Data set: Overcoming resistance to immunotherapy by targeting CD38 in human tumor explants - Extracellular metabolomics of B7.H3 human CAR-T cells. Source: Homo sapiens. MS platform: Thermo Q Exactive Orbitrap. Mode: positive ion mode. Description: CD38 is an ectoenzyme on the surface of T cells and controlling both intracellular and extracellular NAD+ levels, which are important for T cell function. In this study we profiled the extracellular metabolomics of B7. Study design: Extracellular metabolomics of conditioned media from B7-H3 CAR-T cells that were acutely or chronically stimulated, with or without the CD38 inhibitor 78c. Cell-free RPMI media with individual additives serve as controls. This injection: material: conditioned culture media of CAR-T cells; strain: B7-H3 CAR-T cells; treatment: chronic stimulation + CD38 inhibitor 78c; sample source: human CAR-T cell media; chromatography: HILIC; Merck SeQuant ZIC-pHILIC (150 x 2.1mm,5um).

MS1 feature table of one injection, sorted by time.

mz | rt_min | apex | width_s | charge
487.090 | 9.16 | 4.5e5 | 9 | -
124.024 | 9.16 | 4.3e5 | 10 | -
950.933 | 9.17 | 7.0e5 | 10 | -
389.167 | 9.17 | 5.4e5 | 10 | -
283.042 | 9.17 | 4.5e5 | 9 | -
214.119 | 9.17 | 4.3e5 | 19 | -
364.122 | 9.19 | 2.1e6 | 8 | -
342.139 | 9.19 | 1.1e6 | 3 | -
160.108 | 9.19 | 1.0e6 | 13 | -
286.151 | 9.19 | 7.7e5 | 15 | -
515.190 | 9.21 | 1.7e6 | 7 | -
302.135 | 9.21 | 1.7e6 | 17 | -
130.010 | 9.21 | 1.7e6 | 6 | -
189.124 | 9.21 | 8.0e5 | 6 | -
228.196 | 9.21 | 4.6e5 | 16 | -
185.033 | 9.23 | 2.8e6 | 14 | -
147.068 | 9.23 | 2.4e6 | 18 | -
95.061 | 9.23 | 2.4e6 | 29 | -
345.077 | 9.23 | 5.1e5 | 13 | -
147.123 | 9.25 | 2.1e6 | 10 | -
357.108 | 9.25 | 2.0e6 | 9 | 1
130.089 | 9.25 | 1.8e6 | 10 | -
130.041 | 9.25 | 1.7e6 | 13 | -
200.092 | 9.25 | 8.3e5 | 42 | -
373.082 | 9.25 | 5.9e5 | 6 | -
242.284 | 9.25 | 4.7e5 | 26 | -
324.117 | 9.25 | 4.4e5 | 7 | -
311.124 | 9.25 | 3.8e5 | 15 | -
210.072 | 9.27 | 1.4e6 | 10 | -
147.090 | 9.27 | 1.2e6 | 10 | -
951.043 | 9.27 | 1.0e6 | 9 | -
461.185 | 9.27 | 9.4e5 | 9 | -
231.123 | 9.27 | 3.7e5 | 11 | -
170.081 | 9.29 | 9.0e5 | 57 | -
315.128 | 9.29 | 6.5e5 | 11 | -
110.027 | 9.29 | 4.5e5 | 10 | -
140.071 | 9.31 | 2.7e6 | 18 | -
191.041 | 9.31 | 2.1e6 | 11 | -
315.115 | 9.31 | 1.9e6 | 11 | -
157.097 | 9.31 | 1.6e6 | 15 | -
112.039 | 9.31 | 1.0e6 | 15 | -
85.052 | 9.31 | 1.0e6 | 6 | -
337.097 | 9.31 | 1.0e6 | 8 | -
111.044 | 9.31 | 9.4e5 | 21 | -
80.050 | 9.31 | 7.2e5 | 13 | -
129.055 | 9.31 | 4.3e5 | 16 | -
110.060 | 9.33 | 1.8e6 | 33 | -
139.087 | 9.33 | 1.1e6 | 23 | -
331.111 | 9.33 | 9.6e5 | 8 | -
112.076 | 9.33 | 9.3e5 | 15 | -
82.065 | 9.33 | 5.7e5 | 14 | -
728.855 | 9.33 | 5.6e5 | 18 | -
225.054 | 9.33 | 5.4e5 | 8 | -
103.087 | 9.33 | 4.2e5 | 17 | -
147.030 | 9.35 | 3.0e6 | 7 | -
130.011 | 9.35 | 2.7e6 | 7 | -
147.058 | 9.35 | 1.5e6 | 13 | -
358.164 | 9.35 | 9.7e5 | 15 | -
150.058 | 9.35 | 7.2e5 | 15 | -
127.087 | 9.35 | 6.5e5 | 28 | -
201.124 | 9.35 | 5.9e5 | 9 | -
91.735 | 9.35 | 3.3e5 | 17 | -
130.057 | 9.37 | 3.4e6 | 15 | -
173.092 | 9.37 | 1.4e6 | 15 | -
293.145 | 9.37 | 1.3e6 | 11 | -
169.097 | 9.37 | 8.0e5 | 26 | -
904.200 | 9.37 | 7.6e5 | 13 | -
180.113 | 9.37 | 7.3e5 | 5 | -
152.071 | 9.37 | 7.1e5 | 44 | -
190.119 | 9.39 | 2.7e6 | 15 | -
147.064 | 9.39 | 1.2e6 | 16 | -
130.039 | 9.39 | 1.0e6 | 9 | -
232.082 | 9.39 | 7.8e5 | 18 | -
295.114 | 9.40 | 2.9e6 | 15 | 1
269.063 | 9.40 | 1.3e6 | 9 | -
277.103 | 9.40 | 1.2e6 | 14 | -
259.093 | 9.40 | 1.1e6 | 15 | -
211.108 | 9.40 | 7.3e5 | 33 | -
804.175 | 9.40 | 4.9e5 | 7 | -
317.096 | 9.42 | 9.8e5 | 17 | -
301.099 | 9.42 | 7.2e5 | 9 | -
193.098 | 9.42 | 5.2e5 | 11 | -
133.104 | 9.42 | 3.5e5 | 11 | -
261.144 | 9.44 | 9.2e5 | 10 | -
196.057 | 9.44 | 6.2e5 | 11 | -
70.029 | 9.44 | 4.2e5 | 13 | -
172.097 | 9.44 | 3.8e5 | 18 | -
115.050 | 9.44 | 3.4e5 | 7 | -
74.024 | 9.46 | 1.7e6 | 10 | -
157.061 | 9.46 | 1.2e6 | 13 | -
290.085 | 9.46 | 1.2e6 | 10 | -
134.058 | 9.46 | 1.1e6 | 11 | -
287.084 | 9.46 | 8.2e5 | 10 | -
176.103 | 9.46 | 7.6e5 | 11 | -
100.087 | 9.46 | 6.6e5 | 26 | -
117.038 | 9.46 | 5.9e5 | 7 | -
88.039 | 9.48 | 2.4e6 | 10 | -
197.104 | 9.48 | 5.2e5 | 16 | -
205.082 | 9.48 | 3.8e5 | 9 | -
231.098 | 9.50 | 3.6e6 | 14 | 1
